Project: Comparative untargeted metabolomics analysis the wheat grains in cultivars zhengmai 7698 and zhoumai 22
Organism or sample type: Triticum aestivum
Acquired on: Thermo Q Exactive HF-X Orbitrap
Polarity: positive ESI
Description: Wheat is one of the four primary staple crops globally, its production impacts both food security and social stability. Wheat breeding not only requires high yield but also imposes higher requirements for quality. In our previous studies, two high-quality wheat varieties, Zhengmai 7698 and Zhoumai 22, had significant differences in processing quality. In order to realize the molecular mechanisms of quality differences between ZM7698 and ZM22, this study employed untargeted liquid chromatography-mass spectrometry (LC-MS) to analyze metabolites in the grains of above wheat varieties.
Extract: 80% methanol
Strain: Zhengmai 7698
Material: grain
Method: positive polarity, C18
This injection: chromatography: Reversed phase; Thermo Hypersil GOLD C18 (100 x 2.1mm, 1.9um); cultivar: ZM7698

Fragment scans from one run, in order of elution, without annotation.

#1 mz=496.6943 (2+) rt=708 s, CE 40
strong (>30%): 186.9228 214.9176 232.9281 250.9387 457.2193 473.6898
medium (5-30%): 84.9601 158.9278 482.8146 585.1425

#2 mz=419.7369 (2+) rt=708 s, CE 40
strong (>30%): 396.7342 397.2360
medium (5-30%): 98.9757 110.9756 215.2621 226.6035 235.6093 283.1952 405.7401 419.7366

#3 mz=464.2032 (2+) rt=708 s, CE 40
strong (>30%): 86.0970 163.0155 292.9055 310.9157 369.9891 425.1522 440.7377 443.1629 502.3296
medium (5-30%): 504.3439

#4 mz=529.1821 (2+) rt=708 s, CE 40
strong (>30%): 84.9603 86.0970 158.9279 214.9178 232.9283 250.9388 481.9363 506.1795 575.5034
medium (5-30%): 186.9229

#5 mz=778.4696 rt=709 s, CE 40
strong (>30%): 136.9312 154.9418 172.9524 184.0737 210.9681 228.9787 319.1946 455.1875 473.1978 778.4672

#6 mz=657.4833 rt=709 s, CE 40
strong (>30%): 215.1277 232.9285 319.1953 337.2069 339.2210
medium (5-30%): 84.9602 215.1541 250.9389 300.9519 321.2107

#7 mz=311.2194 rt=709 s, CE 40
strong (>30%): 84.9602 208.8831 226.8937 264.8729 311.2193
medium (5-30%): 158.9278 190.8726 214.7687 232.9283 282.8827

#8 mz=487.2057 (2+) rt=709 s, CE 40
strong (>30%): 455.1881 464.2039 473.1276 473.1984
medium (5-30%): 136.9312 154.9421 210.9678 213.5405 319.1942 448.2291

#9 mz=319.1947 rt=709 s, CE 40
strong (>30%): 319.1944
medium (5-30%): 56.9656 84.9603 110.9757 132.9287 160.9236 178.9344 188.9185 206.9293 224.9392

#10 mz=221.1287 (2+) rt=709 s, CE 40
strong (>30%): 221.1286
medium (5-30%): 58.0659 84.9603 90.9772 132.9286 160.9235 178.9341 188.9185 206.9290 224.9394

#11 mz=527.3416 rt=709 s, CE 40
strong (>30%): 84.9602 513.3248
medium (5-30%): 56.9655 102.9704 158.9280 214.9172 232.9279 250.9385 495.3149 527.3380

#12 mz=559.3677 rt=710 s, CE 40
strong (>30%): 84.9602 513.3251 531.3361
medium (5-30%): 158.9280 214.9173 232.9280 250.9386 495.3139 514.3271 527.3499

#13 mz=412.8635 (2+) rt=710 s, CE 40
strong (>30%): 86.0970 97.0653 109.0651 214.1826 232.9285 236.9209 282.9052 319.1945 339.2213 366.8783

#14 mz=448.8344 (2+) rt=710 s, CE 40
strong (>30%): 160.9234 188.9183 206.9289 224.9392 336.8862 354.8969
medium (5-30%): 84.9601 232.9280 318.8756 448.8343

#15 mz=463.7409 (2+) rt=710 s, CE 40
strong (>30%): 86.0968 310.9153 369.9889 425.1517 440.7375 443.1622 463.7403 502.3283
medium (5-30%): 81.0703 575.5029

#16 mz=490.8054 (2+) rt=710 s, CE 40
strong (>30%): 158.9278 186.9229 214.9177 232.9282 250.9387 362.8860 380.8966 468.2168
medium (5-30%): 84.9602 467.2098

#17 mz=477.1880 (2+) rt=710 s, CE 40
strong (>30%): 84.9601 86.0969 158.9277 163.0153 186.9228 214.9173 232.9282 319.1938 439.1792 477.1877

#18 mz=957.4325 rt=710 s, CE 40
strong (>30%): 192.8898 300.9610 449.1257 467.1395 473.1297 911.4276
medium (5-30%): 210.8996 300.8478 491.1418 957.4233

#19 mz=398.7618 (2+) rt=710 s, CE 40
strong (>30%): 86.0968 319.1940 337.2045 478.3286
medium (5-30%): 56.9655 124.9999 163.0153 320.1974 339.2199 479.3321

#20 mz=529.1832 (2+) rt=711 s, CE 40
strong (>30%): 84.9602 86.0970 158.9279 214.9178 232.9284 250.9386 481.9360 506.1798 575.5029
medium (5-30%): 186.9229

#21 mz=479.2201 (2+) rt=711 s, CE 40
strong (>30%): 456.2171 456.7189
medium (5-30%): 86.0959 136.9312 192.8892 300.0840 309.0891 319.1947 337.2051 473.1309

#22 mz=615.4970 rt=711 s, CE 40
strong (>30%): 615.4931
weak (<5%): 55.0549 67.0549 81.0704 84.9598 93.0702 95.0855 159.1168 186.9223 232.9292

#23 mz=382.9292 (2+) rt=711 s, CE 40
strong (>30%): 84.9602 158.9278 160.9235 188.9185 206.9289 214.9178 232.9284 250.9386 336.8870 354.8962

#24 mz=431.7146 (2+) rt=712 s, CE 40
strong (>30%): 408.7116 409.2133 431.7144
medium (5-30%): 84.9602 154.9416 319.1943 337.2050 362.2365 422.7089 424.1919

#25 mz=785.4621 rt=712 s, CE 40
strong (>30%): 136.9312 154.9418 172.9524 184.0733 210.9678 228.9783 319.1944 455.1877 473.1976 785.4600

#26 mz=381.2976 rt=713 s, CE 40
strong (>30%): 84.9602 232.9282 236.9211 381.2983
medium (5-30%): 158.9278 162.9207 186.9228 216.0778 250.9382 254.9317

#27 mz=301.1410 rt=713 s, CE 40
strong (>30%): 301.1407
medium (5-30%): 84.9602 198.8547 216.9608 222.8994 240.9098 244.8597 254.8441 272.8548 273.0280

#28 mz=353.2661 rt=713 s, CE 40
strong (>30%): 321.2098 339.2204 353.2694
medium (5-30%): 56.9656 84.9603 158.9280 216.1211 232.9291 322.2130 340.2238

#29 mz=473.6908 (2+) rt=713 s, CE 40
strong (>30%): 84.9602 232.9283 362.2365 473.6888 585.1442
medium (5-30%): 158.9277 186.9232 214.9176 350.2357 456.2181

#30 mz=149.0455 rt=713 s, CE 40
strong (>30%): 84.9602
weak (<5%): 62.4070 62.4101

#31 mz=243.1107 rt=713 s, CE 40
strong (>30%): 84.9602 243.1104
medium (5-30%): 56.9656 182.9971 196.9718 201.0072 214.9822 215.0734 215.1003 229.0748

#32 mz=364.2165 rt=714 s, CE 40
strong (>30%): 84.9602 158.9279 232.9279 318.2104 322.8682 336.2205 364.2155
medium (5-30%): 204.9330 250.9383 294.8730

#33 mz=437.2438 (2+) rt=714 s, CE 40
strong (>30%): 154.9415 214.5607 232.9285 335.0052 405.3042
medium (5-30%): 84.9603 136.9310 316.9937 423.3176 575.5026

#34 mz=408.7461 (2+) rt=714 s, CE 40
strong (>30%): 158.9278 214.9176 232.9281 250.9387 362.8858 380.8964
medium (5-30%): 84.9602 186.9228 204.9334 317.1788

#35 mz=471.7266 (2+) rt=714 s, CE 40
strong (>30%): 81.0704 86.0969 218.0907 319.1928 326.8883 385.9620 441.1228 449.2128 502.3284 575.5039

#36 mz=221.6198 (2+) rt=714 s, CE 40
strong (>30%): 58.0659 160.9235 206.9289
medium (5-30%): 84.9602 90.9771 132.9286 174.9007 178.9340 188.9184 224.9395

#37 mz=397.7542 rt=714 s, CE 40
strong (>30%): 86.0969 319.1944 337.2049
medium (5-30%): 56.9655 71.0737 125.0000 163.0155 313.2051 351.2204 366.2314

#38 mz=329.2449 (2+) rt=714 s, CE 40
strong (>30%): 81.0705 84.9602 197.1204 213.6273 213.6531 232.9279 300.9439 319.1944 329.2437 337.2051

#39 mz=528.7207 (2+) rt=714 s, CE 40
strong (>30%): 84.9602 158.9279 214.9180 232.9283 250.9384 481.9360 506.1791 514.3279 528.7217 575.5051

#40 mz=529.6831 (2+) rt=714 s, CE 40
strong (>30%): 84.9602 86.0970 158.9279 213.6344 214.9178 232.9281 250.9387 481.9341 506.1790 506.6789

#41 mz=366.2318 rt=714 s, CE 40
strong (>30%): 84.9601 338.2361 366.2310
medium (5-30%): 158.9277 232.9281 250.9383 318.2105 320.2254 336.2208 339.2404

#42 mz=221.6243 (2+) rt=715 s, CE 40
strong (>30%): 58.0659 206.9290
medium (5-30%): 84.9602 90.9771 132.9286 160.9234 178.9339 188.9185 215.1043 224.9395

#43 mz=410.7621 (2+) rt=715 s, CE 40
strong (>30%): 86.0969 97.0652 109.0651 232.9281 319.1946 337.2046 387.1904 502.3282
medium (5-30%): 81.0704 216.6280

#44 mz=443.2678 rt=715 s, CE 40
strong (>30%): 232.9283 341.2364
medium (5-30%): 56.9656 84.9603 158.9277 186.9231 217.1114 250.9397 323.2260 443.2672

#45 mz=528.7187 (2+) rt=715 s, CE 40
strong (>30%): 84.9603 158.9279 214.9174 232.9281 250.9392 481.9373 506.1789 514.3295 575.5040
medium (5-30%): 528.7208

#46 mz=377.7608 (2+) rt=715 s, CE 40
strong (>30%): 377.7604
medium (5-30%): 56.9656 97.0288 98.9756 158.9278 158.9966 232.9284 283.1945
weak (<5%): 336.2216 354.2314

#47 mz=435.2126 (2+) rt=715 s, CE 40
strong (>30%): 214.7204 232.9280 396.7334 412.2087 412.7101 419.7375
medium (5-30%): 84.9603 158.9279 300.9576 375.1896

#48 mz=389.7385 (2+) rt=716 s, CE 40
strong (>30%): 84.9602 136.9316 154.9419 210.9680 215.4548 215.4800 232.9285 300.9666 455.1875 473.2003

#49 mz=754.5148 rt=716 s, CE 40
strong (>30%): 300.9654 754.5223
medium (5-30%): 495.3654 709.7338 709.8561

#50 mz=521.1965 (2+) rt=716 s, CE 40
strong (>30%): 213.5614 498.1917 507.1990 507.7006
medium (5-30%): 184.0738 213.5877 232.9285 300.9697 319.1955 337.2052

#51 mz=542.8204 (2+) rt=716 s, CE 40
strong (>30%): 104.1073 214.9176 217.2234 232.9284 250.9389 474.8327 483.2477 492.8426
medium (5-30%): 84.9602 146.9816

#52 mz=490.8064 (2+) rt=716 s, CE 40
strong (>30%): 158.9279 214.9178 232.9283 250.9389 362.8860 380.8968
medium (5-30%): 84.9602 186.9229 204.9334 215.0565

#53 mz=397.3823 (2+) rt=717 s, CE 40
strong (>30%): 84.9603 214.2779 232.9272 236.9214 319.1945 337.2048 338.2377 366.2314 397.3847 476.3142

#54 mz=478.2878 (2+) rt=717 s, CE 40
strong (>30%): 86.0970 125.0000 163.0156 456.2170
medium (5-30%): 71.0736 184.0737 213.9425 232.9283 319.1944 419.2558

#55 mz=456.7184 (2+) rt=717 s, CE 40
strong (>30%): 136.9313 214.1137 217.3332 232.9291 300.9620 309.0898 319.1943 425.1519 443.1611 456.7191

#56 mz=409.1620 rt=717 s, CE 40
strong (>30%): 84.9602 158.9278 214.9176 232.9282 250.9387 362.8857 409.1617
medium (5-30%): 186.9228 319.1946 380.8969

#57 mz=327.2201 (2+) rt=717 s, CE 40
strong (>30%): 313.2049 331.2152
medium (5-30%): 56.9656 84.9602 232.9287 295.1943 312.8958 314.2090 317.1778 327.2239

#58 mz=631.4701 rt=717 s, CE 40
strong (>30%): 63.0716 152.0311 300.9252 300.9760 301.0368 631.4794

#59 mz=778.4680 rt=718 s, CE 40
strong (>30%): 136.9311 154.9413 172.9526 184.0736 210.9684 216.8028 216.8287 455.1864 473.1992 778.4738

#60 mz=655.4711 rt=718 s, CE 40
strong (>30%): 217.9121 217.9377 300.9713
medium (5-30%): 173.2060 240.2647 309.8510 319.1954 396.8576 507.0109
